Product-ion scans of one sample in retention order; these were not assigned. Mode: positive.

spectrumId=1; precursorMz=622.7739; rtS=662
m/z, intensità
140.146, 56
161.091, 51
165.107, 50
178.090, 48
191.186, 52
226.950, 46
235.123, 54
269.224, 48
343.170, 50
362.924, 80
410.435, 50
461.236, 53
494.150, 51
497.154, 47
520.584, 76
525.242, 73
543.423, 47
595.180, 50
619.436, 84
620.413, 78
620.428, 100
620.903, 92
END

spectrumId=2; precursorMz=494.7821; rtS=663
m/z, intensità
122.062, 28
143.161, 29
158.965, 37
213.069, 28
218.156, 36
226.950, 95
270.178, 29
270.318, 29
296.803, 27
297.132, 33
315.154, 33
333.787, 28
362.921, 49
391.357, 30
418.273, 33
431.335, 35
454.190, 31
455.314, 100
457.314, 33
492.389, 41
492.549, 59
493.228, 33
END

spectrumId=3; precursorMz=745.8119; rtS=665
m/z, intensità
146.119, 22
159.118, 21
216.191, 22
226.951, 48
320.330, 22
321.332, 22
359.197, 22
401.268, 21
418.885, 21
475.408, 25
489.245, 70
492.261, 23
497.315, 100
518.864, 26
536.272, 22
670.139, 21
687.563, 23
709.376, 31
710.387, 22
743.428, 38
743.512, 42
743.585, 28
END

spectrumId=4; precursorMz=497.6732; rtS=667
m/z, intensità
107.084, 14
158.963, 36
177.163, 12
181.152, 13
226.952, 100
269.152, 13
294.947, 17
299.997, 12
307.307, 13
362.932, 12
363.008, 12
405.412, 24
430.906, 14
454.167, 13
455.311, 37
455.358, 21
456.312, 17
494.567, 98
495.296, 13
495.346, 23
495.568, 83
495.844, 13
END

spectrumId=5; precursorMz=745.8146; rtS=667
m/z, intensità
158.962, 57
164.918, 41
226.952, 75
263.124, 39
263.160, 43
268.937, 43
276.197, 52
331.230, 40
387.254, 57
400.225, 44
466.531, 42
489.249, 70
497.309, 50
498.307, 40
520.315, 40
709.386, 47
713.474, 41
742.478, 87
742.833, 51
743.494, 100
743.578, 60
743.819, 63
END

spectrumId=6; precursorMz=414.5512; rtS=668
m/z, intensità
113.132, 94
289.110, 94
351.288, 100
371.161, 75
395.280, 73
396.385, 94
411.312, 79
411.453, 73
412.301, 100
END

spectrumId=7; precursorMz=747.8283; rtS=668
m/z, intensità
130.087, 34
147.114, 30
166.162, 30
200.950, 27
255.877, 29
267.100, 28
319.213, 27
340.956, 30
448.678, 36
473.904, 39
474.376, 31
498.314, 44
540.891, 28
549.332, 29
657.313, 30
692.488, 32
709.379, 100
710.382, 32
711.386, 37
745.495, 74
745.534, 47
745.836, 30
END

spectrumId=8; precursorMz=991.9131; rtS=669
m/z, intensità
158.997, 46
217.108, 50
226.949, 91
278.142, 49
306.184, 49
341.201, 55
430.923, 50
457.177, 46
481.562, 47
489.318, 58
660.832, 60
772.966, 53
791.513, 60
797.522, 56
849.467, 47
857.594, 49
904.295, 50
923.013, 47
930.803, 48
989.549, 48
989.618, 100
990.273, 47
END

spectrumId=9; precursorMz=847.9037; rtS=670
m/z, intensità
135.113, 38
161.130, 24
165.125, 24
175.145, 29
226.948, 31
269.068, 28
283.206, 33
338.154, 29
443.056, 27
471.563, 26
491.340, 26
543.292, 67
544.297, 35
545.301, 100
546.302, 36
583.457, 24
620.553, 25
777.726, 26
784.518, 24
844.690, 32
845.574, 57
845.596, 88
END

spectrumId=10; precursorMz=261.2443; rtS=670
m/z, intensità
123.964, 88
178.997, 82
180.104, 100
217.073, 71
219.097, 75
247.124, 94
259.067, 86
259.120, 61
END

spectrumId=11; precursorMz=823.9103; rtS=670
m/z, intensità
107.084, 27
126.138, 24
133.099, 26
171.115, 24
184.886, 25
226.951, 24
269.234, 26
319.245, 22
352.915, 23
397.261, 23
467.841, 28
471.286, 22
569.343, 25
592.495, 22
633.413, 23
687.459, 22
692.723, 23
820.629, 24
821.475, 28
821.582, 100
821.633, 32
821.730, 23
END

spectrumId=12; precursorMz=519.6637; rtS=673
m/z, intensità
239.084, 64
241.271, 51
251.118, 55
260.236, 53
270.325, 97
271.321, 60
321.213, 56
345.130, 66
351.070, 54
353.374, 46
358.838, 51
377.159, 50
385.177, 46
422.250, 51
453.160, 46
502.450, 49
516.273, 64
516.356, 100
516.422, 49
516.526, 50
517.214, 88
517.372, 79
END

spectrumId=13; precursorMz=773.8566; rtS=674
m/z, intensità
158.963, 23
218.926, 22
223.178, 27
226.949, 86
261.139, 20
295.139, 26
353.270, 29
361.285, 20
362.917, 22
379.179, 23
450.322, 22
491.272, 36
501.279, 21
548.230, 31
573.471, 20
634.868, 30
634.905, 27
641.465, 20
705.477, 41
715.467, 22
770.573, 21
771.501, 100
END

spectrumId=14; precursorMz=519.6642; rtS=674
m/z, intensità
158.070, 72
158.964, 81
226.948, 74
237.227, 78
245.212, 72
257.097, 86
261.258, 71
264.187, 78
270.279, 78
298.343, 79
312.250, 69
337.849, 71
362.917, 69
421.220, 81
443.407, 74
453.165, 76
486.925, 83
492.566, 72
516.418, 71
516.938, 71
517.373, 72
517.454, 100
END

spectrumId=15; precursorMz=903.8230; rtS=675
m/z, intensità
132.991, 39
173.165, 32
217.143, 31
226.949, 100
234.117, 33
379.272, 32
379.905, 53
430.925, 87
458.411, 34
465.378, 33
498.904, 47
566.876, 61
634.881, 65
702.870, 44
770.841, 37
773.531, 70
836.575, 32
838.814, 32
899.699, 54
900.632, 34
901.589, 46
902.139, 44
END

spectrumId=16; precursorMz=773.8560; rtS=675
m/z, intensità
121.096, 15
155.109, 18
226.950, 51
273.146, 15
280.020, 17
299.214, 15
353.274, 16
362.926, 16
386.843, 15
420.335, 15
423.269, 15
432.932, 16
492.306, 15
494.587, 17
499.907, 27
532.380, 21
536.511, 15
626.261, 20
705.517, 17
770.492, 17
771.494, 100
771.615, 19
END

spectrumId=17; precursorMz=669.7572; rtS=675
m/z, intensità
184.097, 56
185.138, 62
208.085, 54
223.059, 58
226.953, 100
235.132, 63
264.262, 58
265.956, 60
272.190, 70
277.187, 59
294.951, 55
334.282, 63
345.201, 70
415.296, 60
427.188, 65
553.475, 65
640.432, 59
650.331, 68
666.494, 96
667.399, 82
667.565, 64
667.883, 56
END

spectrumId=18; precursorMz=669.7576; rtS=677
m/z, intensità
119.121, 20
226.949, 60
235.123, 26
301.211, 26
391.214, 46
401.216, 21
430.910, 37
475.716, 22
498.903, 29
536.461, 28
537.446, 100
537.909, 24
538.453, 51
539.451, 29
557.550, 24
570.386, 21
635.443, 20
640.935, 26
666.975, 34
667.415, 37
667.488, 27
668.126, 22
END

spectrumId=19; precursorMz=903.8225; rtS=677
m/z, intensità
187.111, 23
226.949, 100
294.938, 21
430.908, 20
467.546, 20
497.357, 24
503.272, 22
504.268, 26
537.249, 20
538.246, 20
632.512, 22
697.478, 23
702.863, 38
719.452, 23
771.515, 20
788.769, 22
875.601, 21
900.623, 23
900.713, 24
901.499, 26
901.580, 26
901.700, 34
END

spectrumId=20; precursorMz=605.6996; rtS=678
m/z, intensità
127.031, 3
142.942, 4
164.918, 6
199.094, 3
210.931, 3
261.136, 3
286.311, 3
351.248, 3
361.296, 4
476.406, 3
485.391, 9
506.344, 3
532.201, 3
537.449, 100
538.453, 38
539.456, 15
547.034, 3
559.437, 4
566.438, 3
602.505, 5
603.412, 9
603.453, 9
END

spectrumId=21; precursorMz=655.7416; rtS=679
m/z, intensità
115.111, 21
197.114, 16
212.132, 18
259.118, 18
272.197, 22
284.822, 16
299.207, 17
305.223, 16
316.265, 18
362.246, 16
369.195, 15
412.264, 17
506.370, 15
537.472, 21
584.464, 100
585.466, 64
586.469, 38
591.484, 17
607.439, 15
621.495, 16
652.492, 18
653.507, 50
END

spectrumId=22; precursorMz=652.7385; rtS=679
m/z, intensità
122.093, 9
158.967, 9
181.058, 8
340.213, 8
352.186, 8
390.983, 9
400.240, 9
439.503, 9
497.277, 11
498.282, 9
533.446, 8
559.879, 9
584.465, 100
585.463, 37
586.467, 12
589.365, 10
606.460, 15
631.386, 9
632.627, 8
649.470, 10
650.523, 16
650.727, 10
END

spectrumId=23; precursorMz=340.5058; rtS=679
m/z, intensità
102.088, 39
121.101, 34
125.057, 46
130.118, 41
137.131, 36
179.106, 47
181.117, 40
184.170, 32
237.230, 39
248.138, 43
273.147, 28
291.887, 39
301.142, 33
314.170, 48
321.322, 43
338.340, 100
END

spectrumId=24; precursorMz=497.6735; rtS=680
m/z, intensità
90.973, 17
93.066, 17
149.136, 16
158.963, 19
214.168, 21
226.950, 44
236.244, 16
242.281, 18
263.272, 16
293.245, 18
298.021, 16
452.480, 27
455.321, 34
458.956, 18
463.285, 21
479.449, 21
480.462, 24
493.768, 19
494.564, 100
495.262, 26
495.345, 35
495.564, 90
END

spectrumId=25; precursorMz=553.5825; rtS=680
m/z, intensità
243.211, 12
244.216, 8
260.233, 29
298.347, 6
368.320, 11
370.319, 7
441.213, 21
497.277, 100
498.280, 37
499.299, 7
514.457, 17
532.470, 19
533.471, 12
534.483, 8
544.388, 7
550.287, 7
550.626, 21
550.697, 7
551.368, 24
551.406, 7
551.478, 6
551.626, 16
END

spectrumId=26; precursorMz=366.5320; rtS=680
m/z, intensità
109.098, 24
111.115, 30
121.096, 31
123.114, 33
135.111, 45
137.126, 29
147.039, 27
165.091, 24
185.888, 24
191.171, 26
203.211, 23
205.194, 35
219.209, 27
221.226, 27
252.873, 28
265.135, 25
275.232, 25
282.285, 24
293.275, 29
331.336, 27
349.344, 100
350.346, 44
END

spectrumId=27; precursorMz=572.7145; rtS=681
m/z, intensità
128.067, 38
163.146, 100
179.173, 42
187.904, 42
227.236, 46
235.135, 58
263.132, 39
287.157, 42
307.110, 57
366.310, 41
371.165, 68
385.318, 37
475.298, 53
475.478, 37
520.350, 51
556.459, 47
569.309, 80
569.448, 72
569.539, 60
570.336, 65
570.462, 72
570.505, 76
END

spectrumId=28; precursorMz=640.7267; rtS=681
m/z, intensità
163.116, 14
195.138, 12
214.145, 14
221.093, 23
282.278, 15
283.262, 12
285.141, 12
483.345, 13
508.138, 12
531.449, 14
569.456, 32
570.455, 15
572.458, 100
573.472, 17
573.783, 12
574.462, 13
594.451, 15
637.439, 19
637.518, 41
638.469, 18
638.484, 21
638.505, 25
END

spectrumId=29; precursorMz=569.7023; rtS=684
m/z, intensità
150.041, 63
158.965, 71
191.174, 52
207.201, 54
226.949, 100
236.146, 48
262.269, 71
294.940, 56
300.771, 52
303.119, 60
313.182, 53
385.298, 49
429.361, 49
469.330, 98
523.573, 47
528.488, 49
530.374, 47
549.572, 55
556.765, 57
566.450, 61
567.256, 53
567.467, 68
END

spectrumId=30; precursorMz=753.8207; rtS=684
m/z, intensità
218.914, 44
415.213, 48
421.252, 56
422.257, 73
439.497, 49
459.156, 54
495.340, 48
497.409, 45
514.415, 71
581.347, 46
623.454, 67
655.551, 56
709.370, 47
709.499, 83
710.486, 56
712.390, 44
714.577, 49
740.873, 45
749.586, 46
750.545, 100
751.477, 51
751.562, 89
END

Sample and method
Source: Cyanobacteria
Mass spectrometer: maXis
Preparation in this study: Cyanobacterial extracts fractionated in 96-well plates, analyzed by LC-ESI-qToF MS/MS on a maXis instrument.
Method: LC-ESI-qToF MS/MS, maXis
Title: Cyanobacteria
